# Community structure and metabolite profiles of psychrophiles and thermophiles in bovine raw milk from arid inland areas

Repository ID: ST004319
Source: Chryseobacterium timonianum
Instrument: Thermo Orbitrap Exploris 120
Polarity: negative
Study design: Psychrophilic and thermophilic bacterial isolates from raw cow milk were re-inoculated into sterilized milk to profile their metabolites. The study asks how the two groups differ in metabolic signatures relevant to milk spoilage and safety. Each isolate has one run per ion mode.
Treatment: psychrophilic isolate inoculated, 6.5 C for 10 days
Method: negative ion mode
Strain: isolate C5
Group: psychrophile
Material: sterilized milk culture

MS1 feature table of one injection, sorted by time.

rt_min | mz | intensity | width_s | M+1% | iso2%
0.02 | 173.056 | 2.0e4 | 3 | - | -
0.04 | 173.050 | 3.6e4 | 1 | - | -
0.07 | 194.925 | 2.0e4 | 10 | - | -
0.08 | 173.056 | 2.2e4 | 3 | - | -
0.09 | 194.887 | 1.6e4 | 3 | - | -
0.12 | 194.891 | 2.8e4 | 4 | - | -
0.12 | 391.883 | 1.6e4 | 13 | - | -
0.12 | 398.763 | 4.8e4 | 34 | - | -
0.14 | 114.934 | 1.8e5 | 6 | - | -
0.14 | 173.056 | 2.1e4 | 2 | - | -
0.17 | 396.763 | 2.9e4 | 23 | - | -
0.19 | 400.764 | 7.1e4 | 31 | - | -
0.19 | 402.766 | 2.8e4 | 21 | - | -
0.20 | 173.056 | 2.3e4 | 2 | - | -
0.21 | 101.025 | 1.2e5 | 5 | - | -
0.21 | 394.765 | 4.1e4 | 23 | - | -
0.22 | 399.764 | 3.9e4 | 21 | - | -
0.22 | 349.008 | 2.1e4 | 1 | - | -
0.23 | 124.041 | 3.6e4 | 6 | - | -
0.23 | 129.056 | 1.5e5 | 3 | - | -
0.23 | 194.891 | 3.1e4 | 28 | - | -
0.25 | 114.934 | 1.7e5 | 10 | - | -
0.25 | 233.925 | 1.7e4 | 10 | - | -
0.27 | 401.764 | 1.9e4 | 19 | - | -
0.27 | 195.895 | 1.6e4 | 4 | - | -
0.28 | 101.025 | 1.3e5 | 3 | - | -
0.28 | 272.865 | 1.7e4 | 10 | - | -
0.28 | 292.837 | 1.6e4 | 9 | - | -
0.28 | 397.764 | 4.3e4 | 35 | - | -
0.28 | 173.056 | 1.9e4 | 1 | - | -
0.29 | 288.910 | 3.3e4 | 31 | - | -
0.31 | 310.903 | 4.0e4 | 27 | - | -
0.33 | 129.056 | 1.3e5 | 3 | 9 | -
0.34 | 173.056 | 2.4e4 | 12 | - | -
0.35 | 194.925 | 2.5e4 | 23 | - | -
0.37 | 348.013 | 3.6e4 | 31 | - | -
0.37 | 209.935 | 2.7e4 | 23 | - | -
0.39 | 375.006 | 2.6e4 | 10 | - | -
0.39 | 276.932 | 2.6e4 | 18 | - | -
0.41 | 424.989 | 5.4e4 | 31 | - | -
